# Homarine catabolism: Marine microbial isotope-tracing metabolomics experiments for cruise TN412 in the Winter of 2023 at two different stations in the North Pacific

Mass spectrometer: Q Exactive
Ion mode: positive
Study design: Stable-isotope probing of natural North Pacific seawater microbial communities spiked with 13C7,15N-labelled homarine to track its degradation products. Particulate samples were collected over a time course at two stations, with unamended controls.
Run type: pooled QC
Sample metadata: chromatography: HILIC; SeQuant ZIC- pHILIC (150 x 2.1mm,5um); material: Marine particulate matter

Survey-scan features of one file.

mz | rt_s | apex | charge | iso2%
96.089 | 126 | 3.6e5 | - | -
114.092 | 127 | 3.1e6 | 1 | -
177.112 | 127 | 3.8e5 | 1 | -
195.123 | 128 | 2.0e7 | 1 | 1
217.105 | 128 | 4.1e6 | 1 | -
212.149 | 128 | 3.2e6 | 1 | -
240.181 | 128 | 2.4e6 | 1 | -
133.086 | 128 | 5.4e5 | - | -
89.060 | 128 | 4.1e5 | - | -
85.077 | 130 | 4.7e5 | - | -
98.072 | 131 | 1.6e6 | - | -
73.077 | 131 | 1.2e6 | - | -
83.061 | 131 | 1.0e6 | - | -
112.087 | 131 | 8.4e5 | - | -
101.071 | 131 | 6.0e5 | - | -
140.082 | 131 | 4.1e5 | - | -
97.077 | 131 | 3.8e5 | - | -
202.180 | 135 | 1.4e7 | 1 | -
227.176 | 135 | 6.6e5 | 1 | -
126.055 | 135 | 6.1e5 | - | -
151.097 | 137 | 2.9e6 | 1 | 1
168.123 | 137 | 1.2e6 | - | -
100.076 | 137 | 7.9e5 | 1 | -
173.078 | 137 | 7.2e5 | - | -
247.167 | 138 | 1.5e6 | 1 | -
239.139 | 138 | 1.2e6 | 1 | -
124.087 | 138 | 1.1e6 | 1 | -
284.197 | 138 | 4.5e5 | 1 | -
217.107 | 139 | 6.1e5 | 1 | -
83.061 | 140 | 6.4e5 | - | -
118.087 | 142 | 1.0e6 | - | -
284.171 | 143 | 8.5e5 | 1 | -
104.071 | 144 | 6.5e5 | - | -
267.144 | 144 | 5.3e5 | 1 | -
96.045 | 152 | 1.4e6 | 1 | -
98.072 | 155 | 3.4e6 | - | -
73.077 | 155 | 1.5e6 | - | -
112.087 | 155 | 1.5e6 | - | -
101.071 | 155 | 1.3e6 | - | -
140.082 | 155 | 8.5e5 | - | -
97.077 | 155 | 6.7e5 | - | -
87.056 | 155 | 4.7e5 | - | -
122.071 | 155 | 4.5e5 | - | -
102.067 | 155 | 3.9e5 | - | -
113.071 | 155 | 3.9e5 | - | -
85.077 | 155 | 3.9e5 | - | -
151.098 | 155 | 3.8e5 | - | -
123.056 | 165 | 1.4e6 | 1 | -
83.061 | 165 | 8.3e5 | - | -
98.072 | 176 | 9.1e5 | 1 | -
112.087 | 176 | 7.8e5 | - | -
122.072 | 176 | 4.4e5 | - | -
97.077 | 176 | 4.2e5 | - | -
110.072 | 176 | 4.1e5 | - | -
130.086 | 191 | 1.9e6 | 1 | -
148.097 | 191 | 1.5e6 | 1 | -
272.970 | 197 | 5.2e5 | - | -
104.071 | 202 | 5.6e5 | - | -
98.072 | 213 | 4.6e6 | - | -
73.077 | 213 | 2.4e6 | - | -
101.071 | 213 | 1.8e6 | - | -
83.061 | 213 | 1.1e6 | - | -
97.077 | 213 | 1.0e6 | - | -
140.082 | 213 | 8.8e5 | - | -
110.072 | 213 | 7.0e5 | - | -
87.056 | 213 | 6.5e5 | - | -
103.087 | 213 | 6.1e5 | - | -
85.077 | 213 | 5.9e5 | - | -
122.072 | 213 | 5.7e5 | - | -
102.067 | 213 | 5.2e5 | - | -
84.056 | 213 | 5.1e5 | - | -
89.072 | 213 | 4.8e5 | - | -
151.098 | 213 | 4.8e5 | - | -
154.098 | 213 | 4.5e5 | - | -
128.082 | 213 | 4.5e5 | - | -
125.082 | 213 | 4.3e5 | - | -
136.087 | 213 | 4.1e5 | - | -
87.092 | 213 | 4.1e5 | - | -
75.056 | 213 | 4.0e5 | - | -
113.071 | 213 | 3.9e5 | - | -
95.086 | 215 | 4.9e6 | - | -
98.072 | 218 | 1.2e6 | - | -
112.087 | 218 | 4.5e5 | - | -
101.071 | 218 | 4.1e5 | - | -
83.061 | 220 | 7.0e5 | - | -
104.071 | 220 | 6.2e5 | - | -
112.087 | 222 | 1.5e6 | - | -
98.072 | 222 | 1.4e6 | - | -
97.077 | 222 | 9.2e5 | - | -
124.087 | 222 | 8.3e5 | - | -
122.072 | 222 | 8.1e5 | - | -
110.072 | 222 | 7.9e5 | - | -
137.082 | 222 | 7.4e5 | - | -
151.098 | 222 | 5.7e5 | - | -
136.087 | 222 | 4.1e5 | - | -
140.082 | 222 | 3.7e5 | - | -
92.037 | 235 | 1.0e6 | - | -
252.109 | 235 | 7.1e5 | 1 | -
150.113 | 241 | 1.0e6 | 1 | -
121.040 | 242 | 5.1e5 | - | -
96.089 | 244 | 3.9e5 | - | -
88.076 | 259 | 4.7e5 | 1 | -
98.072 | 268 | 5.4e6 | - | -
73.077 | 268 | 4.9e6 | - | -
112.087 | 268 | 4.5e6 | - | -
101.071 | 268 | 3.2e6 | - | -
97.077 | 268 | 2.8e6 | - | -
87.092 | 268 | 2.7e6 | - | -
122.072 | 268 | 2.2e6 | - | -
140.082 | 268 | 2.0e6 | - | -
110.072 | 268 | 2.0e6 | - | -
124.087 | 268 | 1.9e6 | 1 | -
137.082 | 268 | 1.9e6 | - | -
136.087 | 268 | 1.5e6 | - | -
151.098 | 268 | 1.4e6 | - | -
83.061 | 268 | 1.2e6 | 1 | -
125.082 | 268 | 1.0e6 | - | -
84.056 | 268 | 9.2e5 | - | -
85.077 | 268 | 9.0e5 | - | -
163.098 | 268 | 8.4e5 | - | -
111.092 | 268 | 8.3e5 | - | -
95.061 | 268 | 7.8e5 | - | -
149.082 | 268 | 7.5e5 | - | -
102.067 | 268 | 6.6e5 | - | -
152.082 | 268 | 6.6e5 | - | -
164.093 | 268 | 6.5e5 | - | -
165.114 | 268 | 6.3e5 | - | -
139.098 | 268 | 6.1e5 | - | -
115.087 | 268 | 6.0e5 | - | -
166.098 | 268 | 6.0e5 | - | -
125.071 | 268 | 5.9e5 | - | -
126.066 | 268 | 5.9e5 | - | -
190.108 | 268 | 5.7e5 | - | -
117.066 | 268 | 5.7e5 | - | -
99.056 | 268 | 5.5e5 | - | -
99.067 | 268 | 5.4e5 | - | -
113.071 | 268 | 5.3e5 | - | -
109.076 | 268 | 4.6e5 | - | -
128.082 | 268 | 4.5e5 | - | -
89.072 | 268 | 4.5e5 | - | -
138.066 | 268 | 4.3e5 | - | -
207.124 | 268 | 4.3e5 | - | -
138.103 | 268 | 4.2e5 | - | -
127.087 | 268 | 4.1e5 | - | -
86.061 | 268 | 4.0e5 | - | -
108.056 | 268 | 3.9e5 | - | -
232.119 | 268 | 3.8e5 | - | -
195.124 | 268 | 3.7e5 | - | -
74.097 | 275 | 6.6e5 | - | -
88.076 | 278 | 3.7e5 | - | -
124.040 | 279 | 3.3e6 | 1 | 1
338.342 | 283 | 1.1e6 | - | -
96.089 | 286 | 3.6e5 | - | -
98.072 | 295 | 1.5e6 | - | -
112.087 | 295 | 1.1e6 | - | -
124.087 | 295 | 6.0e5 | - | -
122.071 | 295 | 5.8e5 | - | -
97.076 | 295 | 5.5e5 | - | -
110.072 | 295 | 5.2e5 | - | -
137.082 | 295 | 4.2e5 | - | -
73.077 | 295 | 4.1e5 | - | -
214.065 | 297 | 6.9e5 | - | -
268.104 | 305 | 4.0e6 | 1 | -
83.061 | 314 | 7.7e5 | - | -
137.065 | 319 | 5.1e5 | - | -
137.059 | 319 | 4.6e5 | 1 | 6
136.062 | 320 | 7.3e6 | 1 | 1
268.014 | 329 | 5.3e5 | - | -
104.071 | 333 | 8.2e5 | - | -
265.004 | 334 | 4.7e5 | - | -
276.196 | 343 | 8.4e5 | - | -
250.988 | 344 | 7.9e6 | - | -
107.967 | 346 | 9.0e5 | - | -
96.089 | 347 | 4.1e5 | - | -
112.112 | 348 | 5.5e7 | - | -
154.053 | 364 | 7.9e5 | - | -
134.118 | 368 | 3.6e5 | - | -
113.116 | 371 | 4.3e6 | - | -
139.052 | 377 | 6.0e5 | - | -
138.055 | 378 | 4.4e7 | 1 | -
145.072 | 378 | 1.6e7 | - | -
144.069 | 378 | 3.8e6 | - | -
144.075 | 378 | 1.3e6 | - | -
142.062 | 378 | 4.6e5 | - | -
98.072 | 380 | 1.2e6 | - | -
112.087 | 380 | 9.9e5 | - | -
97.077 | 380 | 6.7e5 | - | -
124.087 | 380 | 6.7e5 | - | -
110.072 | 380 | 5.3e5 | - | -
122.072 | 380 | 4.8e5 | - | -
101.083 | 381 | 5.0e5 | - | -
204.129 | 382 | 5.0e5 | - | -
146.075 | 383 | 6.2e7 | 1 | -
145.078 | 383 | 4.5e6 | - | -
143.066 | 383 | 1.3e6 | - | -
94.066 | 384 | 5.2e5 | - | -
118.087 | 386 | 8.3e5 | - | -
61.040 | 393 | 1.4e6 | - | -
118.065 | 393 | 1.3e6 | - | -
239.139 | 393 | 8.0e5 | 1 | -
247.167 | 393 | 4.5e5 | 1 | -
166.086 | 395 | 6.6e5 | - | -
92.037 | 396 | 1.0e6 | - | -
120.081 | 396 | 5.9e5 | 1 | -
98.072 | 402 | 9.4e5 | - | -
73.077 | 402 | 5.4e5 | - | -
112.087 | 402 | 3.9e5 | 3 | -
120.102 | 424 | 5.1e5 | 1 | -
159.028 | 433 | 6.6e5 | 1 | -
137.046 | 434 | 3.1e6 | 1 | -
88.076 | 438 | 4.3e5 | 1 | -
112.051 | 439 | 1.1e6 | - | -
150.113 | 440 | 6.9e5 | 1 | -
144.102 | 442 | 1.9e6 | 1 | -
132.102 | 447 | 6.0e6 | 1 | 1
77.080 | 451 | 5.6e5 | - | -
127.073 | 451 | 7.4e5 | 1 | -
62.061 | 451 | 4.3e5 | - | -
76.076 | 453 | 1.6e7 | - | -
151.144 | 453 | 5.3e5 | 1 | -
184.064 | 453 | 4.7e5 | 1 | 6
118.065 | 454 | 1.2e6 | - | -
206.139 | 456 | 1.1e6 | 1 | -
112.051 | 459 | 3.5e6 | 1 | 3
118.065 | 459 | 1.1e6 | - | -
128.954 | 461 | 1.5e7 | 1 | 1
73.077 | 461 | 1.1e7 | - | -
98.072 | 461 | 9.7e6 | - | -
112.087 | 461 | 7.7e6 | - | -
101.071 | 461 | 6.0e6 | - | -
97.077 | 461 | 5.1e6 | - | -
87.092 | 461 | 3.1e6 | - | -
110.072 | 461 | 3.0e6 | - | -
140.082 | 461 | 3.0e6 | - | -
137.082 | 461 | 2.5e6 | - | -
124.087 | 461 | 2.5e6 | - | -
146.076 | 461 | 2.2e6 | - | -
122.072 | 461 | 2.1e6 | - | -
151.098 | 461 | 1.9e6 | - | -
234.918 | 461 | 1.7e6 | - | -
83.061 | 461 | 1.7e6 | 1 | -
136.087 | 461 | 1.7e6 | - | -
102.067 | 461 | 1.7e6 | - | -
138.055 | 461 | 1.7e6 | 1 | -
85.077 | 461 | 1.5e6 | - | -
157.097 | 461 | 1.4e6 | 1 | -
84.056 | 461 | 1.2e6 | - | -
111.092 | 461 | 1.1e6 | - | -
95.061 | 461 | 1.1e6 | - | -
117.066 | 461 | 1.1e6 | - | -
123.067 | 461 | 1.0e6 | - | -
125.082 | 461 | 1.0e6 | - | -
163.098 | 461 | 9.8e5 | - | -
126.066 | 461 | 9.6e5 | - | -
113.071 | 461 | 9.6e5 | - | -
99.056 | 461 | 8.6e5 | - | -
165.114 | 461 | 7.9e5 | - | -
89.071 | 461 | 7.8e5 | - | -
125.071 | 461 | 7.6e5 | - | -
152.082 | 461 | 7.5e5 | - | -
145.072 | 461 | 6.9e5 | - | -
166.098 | 461 | 6.8e5 | - | -
128.082 | 461 | 6.3e5 | - | -
114.066 | 461 | 6.3e5 | - | -
127.087 | 461 | 5.9e5 | - | -
138.066 | 461 | 5.7e5 | - | -
103.087 | 461 | 5.7e5 | - | -
109.076 | 461 | 5.6e5 | - | -
86.061 | 461 | 5.4e5 | - | -
75.056 | 461 | 5.2e5 | - | -
100.051 | 461 | 5.1e5 | - | -
108.056 | 461 | 4.9e5 | - | -
99.092 | 461 | 4.6e5 | - | -
111.056 | 461 | 4.6e5 | - | -
207.124 | 461 | 4.2e5 | - | -
176.093 | 461 | 4.0e5 | - | -
195.124 | 461 | 3.8e5 | - | -
186.944 | 461 | 3.7e5 | - | -
162.113 | 464 | 6.7e5 | 1 | -
179.005 | 475 | 3.8e5 | - | -
118.086 | 484 | 2.4e8 | 1 | -
119.084 | 484 | 2.1e6 | 1 | 4
204.123 | 484 | 9.1e5 | 1 | -
124.100 | 485 | 1.4e6 | - | -
176.139 | 485 | 9.4e5 | 1 | -
73.077 | 487 | 5.5e6 | - | -
98.072 | 487 | 4.8e6 | - | -
112.087 | 487 | 3.0e6 | - | -
101.071 | 487 | 2.9e6 | - | -
97.077 | 487 | 1.9e6 | - | -
110.072 | 487 | 1.4e6 | - | -
124.087 | 487 | 1.3e6 | - | -
168.946 | 487 | 1.1e6 | - | -
146.076 | 487 | 7.0e5 | - | -
84.056 | 487 | 6.4e5 | - | -
113.071 | 487 | 4.3e5 | - | -
125.082 | 487 | 4.1e5 | - | -
62.061 | 487 | 5.4e5 | - | -
150.058 | 488 | 4.8e5 | - | -
128.954 | 492 | 2.1e7 | 1 | -
73.077 | 492 | 8.9e6 | - | -
98.072 | 492 | 6.9e6 | - | -
112.087 | 492 | 5.3e6 | - | -
101.071 | 492 | 4.5e6 | - | -
62.982 | 492 | 3.0e6 | - | -
97.077 | 492 | 3.0e6 | - | -
234.918 | 492 | 2.9e6 | - | -
87.092 | 492 | 2.3e6 | - | -
168.946 | 492 | 2.3e6 | - | -
140.082 | 492 | 1.9e6 | - | -
110.072 | 492 | 1.8e6 | - | -
274.910 | 492 | 1.6e6 | - | -
124.087 | 492 | 1.5e6 | - | -
122.071 | 492 | 1.5e6 | - | -
83.061 | 492 | 1.2e6 | 1 | -
85.077 | 492 | 1.0e6 | - | -
146.076 | 492 | 1.0e6 | - | -
84.056 | 492 | 8.5e5 | - | -
138.055 | 492 | 7.3e5 | - | -
113.071 | 492 | 7.2e5 | - | -
89.072 | 492 | 6.6e5 | - | -
95.061 | 492 | 6.5e5 | - | -
125.082 | 492 | 5.8e5 | - | -
340.882 | 492 | 5.6e5 | - | -
190.107 | 492 | 5.5e5 | - | -
99.056 | 492 | 5.5e5 | - | -
166.098 | 492 | 5.3e5 | - | -
186.944 | 492 | 5.1e5 | - | -
125.071 | 492 | 5.1e5 | - | -
296.918 | 492 | 4.9e5 | - | -
157.097 | 492 | 4.7e5 | 1 | -
103.087 | 492 | 4.4e5 | - | -
318.900 | 492 | 3.8e5 | - | -
170.970 | 493 | 4.1e5 | - | -
234.077 | 494 | 1.5e6 | 1 | 6
118.066 | 494 | 1.2e6 | - | -
194.085 | 494 | 3.8e5 | - | -
141.031 | 502 | 6.4e5 | - | -
137.046 | 505 | 8.9e5 | 1 | -
291.070 | 506 | 6.6e5 | 1 | -
118.065 | 510 | 1.2e6 | - | -
171.113 | 512 | 2.1e6 | - | -
138.055 | 516 | 3.4e6 | 1 | -
158.154 | 527 | 4.5e5 | 1 | -
175.108 | 528 | 1.3e6 | 1 | 6
112.051 | 529 | 5.4e5 | - | -
163.098 | 529 | 4.9e5 | - | -
158.081 | 530 | 6.8e5 | 1 | -
143.082 | 530 | 7.2e5 | 1 | -
180.125 | 530 | 6.8e5 | - | -
181.122 | 530 | 6.7e5 | - | -
162.113 | 536 | 9.1e6 | 1 | 1
104.071 | 536 | 2.5e6 | - | -
139.050 | 540 | 6.7e5 | 1 | -
152.057 | 541 | 5.1e6 | - | -
148.097 | 542 | 5.4e6 | - | -
146.118 | 542 | 6.9e5 | 1 | -
73.077 | 543 | 1.0e7 | - | -
98.072 | 543 | 7.1e6 | - | -
101.071 | 543 | 5.5e6 | - | -
112.087 | 543 | 5.0e6 | - | -
62.982 | 543 | 2.5e6 | - | -
102.067 | 543 | 2.3e6 | - | -
97.077 | 543 | 2.2e6 | - | -
87.092 | 543 | 1.9e6 | - | -
140.082 | 543 | 1.8e6 | - | -
110.072 | 543 | 1.7e6 | - | -
168.946 | 543 | 1.6e6 | - | -
137.082 | 543 | 1.5e6 | - | -
124.087 | 543 | 1.3e6 | - | -
83.061 | 543 | 1.2e6 | 1 | -
85.077 | 543 | 1.1e6 | - | -
84.056 | 543 | 9.7e5 | - | -
151.098 | 543 | 9.5e5 | - | -
117.066 | 543 | 9.3e5 | - | -
122.071 | 543 | 9.2e5 | - | -
136.087 | 543 | 7.9e5 | - | -
123.067 | 543 | 7.2e5 | - | -
113.071 | 543 | 7.1e5 | - | -
99.067 | 543 | 6.8e5 | - | -
126.066 | 543 | 6.6e5 | - | -
89.071 | 543 | 6.4e5 | - | -
179.093 | 543 | 6.3e5 | - | -
128.082 | 543 | 6.1e5 | - | -
75.056 | 543 | 6.0e5 | - | -
95.061 | 543 | 5.6e5 | - | -
111.092 | 543 | 5.2e5 | - | -
99.056 | 543 | 5.0e5 | - | -
114.066 | 543 | 4.9e5 | - | -
193.109 | 543 | 4.9e5 | - | -
149.082 | 543 | 4.7e5 | - | -
94.046 | 543 | 4.7e5 | - | -
125.082 | 543 | 4.5e5 | - | -
152.082 | 543 | 4.5e5 | - | -
103.087 | 543 | 4.4e5 | - | -
100.051 | 543 | 4.4e5 | - | -
125.071 | 543 | 4.3e5 | - | -
178.108 | 543 | 4.1e5 | - | -
165.114 | 543 | 4.1e5 | - | -
122.006 | 543 | 3.9e5 | - | -
